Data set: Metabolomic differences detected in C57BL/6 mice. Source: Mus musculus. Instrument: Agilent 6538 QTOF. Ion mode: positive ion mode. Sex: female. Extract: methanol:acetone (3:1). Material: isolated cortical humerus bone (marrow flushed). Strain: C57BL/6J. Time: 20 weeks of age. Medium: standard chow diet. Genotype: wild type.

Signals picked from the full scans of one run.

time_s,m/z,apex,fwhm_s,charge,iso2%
1124,224.909,1.3e3,12,-,-
1125,180.904,2.5e3,33,-,-
1125,162.894,2.4e3,29,-,-
1125,295.188,1.7e3,12,-,-
1127,217.103,4.5e3,69,-,-
1127,150.912,2.0e3,14,-,-
1127,110.056,1.9e3,14,-,-
1127,228.975,1.4e3,10,-,-
1127,153.909,1.4e3,30,-,-
1128,147.028,3.3e3,203,-,-
1128,353.263,1.9e3,23,-,-
1128,146.893,1.8e3,11,-,-
1128,232.865,1.8e3,84,-,-
1129,270.912,2.1e3,50,-,-
1131,142.945,5.2e3,19,-,-
1131,137.962,3.3e3,60,-,-
1131,240.953,2.8e3,135,-,-
1131,196.894,1.6e3,14,-,-
1131,318.865,1.5e3,16,-,-
1132,285.276,2.6e3,38,-,-
1132,250.878,2.4e3,35,-,-
1132,138.097,2.1e3,11,-,-
1132,114.088,1.7e3,11,-,-
1134,217.097,4.4e3,23,-,-
1134,226.901,3.6e3,129,-,-
1134,288.824,2.6e3,113,-,-
1136,250.873,2.5e3,8,-,-
1136,266.886,1.8e3,10,-,-
1136,1521.952,1.6e3,215,-,-
1136,208.906,1.5e3,16,-,-
1138,226.896,2.8e3,10,-,-
1138,370.831,1.3e3,14,-,-
1139,244.915,3.9e3,132,-,-
1139,149.905,1.7e3,10,-,-
1142,137.106,2.2e3,20,-,-
1142,163.890,1.5e3,11,-,-
1142,144.923,1.5e3,14,-,-
1142,250.174,1.3e3,29,-,-
1143,100.953,8.1e3,255,-,-
1143,120.964,8.1e3,127,1,-
1143,114.951,4.9e3,40,-,-
1143,181.981,4.9e3,230,-,-
1143,180.904,2.3e3,50,-,-
1143,191.933,2.2e3,52,-,-
1143,133.004,1.5e3,10,-,-
1143,182.907,1.3e3,10,-,-
1144,108.957,4.3e3,91,-,-
1144,133.924,3.3e3,138,-,-
1144,190.846,3.0e3,143,-,-
1144,148.906,2.7e3,117,-,-
1144,172.856,1.5e3,33,-,-
1146,168.933,4.7e3,271,-,-
1146,282.856,2.5e3,146,-,-
1146,298.875,1.5e3,10,-,-
1147,112.954,7.9e3,133,-,-
1147,142.974,4.5e3,11,-,-
1147,246.900,3.5e3,64,-,-
1147,198.905,2.6e3,93,-,-
1147,201.883,1.8e3,49,-,-
1147,222.843,1.4e3,25,-,-
1149,200.896,3.2e3,79,-,-
1149,369.345,1.4e3,11,-,-
1149,297.158,1.4e3,11,-,-
1150,162.894,2.9e3,33,-,-
1150,254.838,2.0e3,16,-,-
1150,285.271,1.9e3,22,-,-
1150,204.889,1.8e3,15,-,-
1150,322.883,1.3e3,19,-,-
1151,163.886,1.5e3,14,-,-
1153,114.955,4.7e3,27,-,-
1153,236.851,4.1e3,142,-,-
1154,124.963,5.1e3,185,-,-
1154,242.868,1.3e3,37,-,-
1155,137.962,3.0e3,20,-,-
1155,138.101,2.3e3,18,-,-
1155,195.909,2.2e3,18,-,-
1157,217.103,3.8e3,12,-,-
1157,130.982,3.8e3,11,-,-
1157,126.965,2.3e3,19,-,-
1157,304.832,1.4e3,30,-,-
1157,186.893,1.4e3,19,-,-
1157,231.249,1.4e3,40,-,-
1158,123.962,7.4e3,211,-,-
1158,196.894,2.1e3,33,-,-
1158,301.134,1.9e3,59,-,-
1158,110.067,1.4e3,14,-,-
1158,144.990,1.4e3,10,-,-
1158,154.989,1.4e3,23,-,-
1159,183.971,3.7e3,150,-,-
1159,222.843,2.0e3,27,-,-
1161,250.873,3.6e3,19,-,-
1161,178.898,1.4e3,25,-,-
1162,305.239,1.5e3,12,-,-
1164,107.947,7.5e3,177,-,-
1165,124.959,3.8e3,12,-,-
1165,161.981,3.7e3,12,-,-
1165,105.008,1.4e3,26,-,-
1165,170.909,1.4e3,52,-,-
1166,208.906,1.4e3,80,-,-
1166,153.905,1.4e3,20,-,-
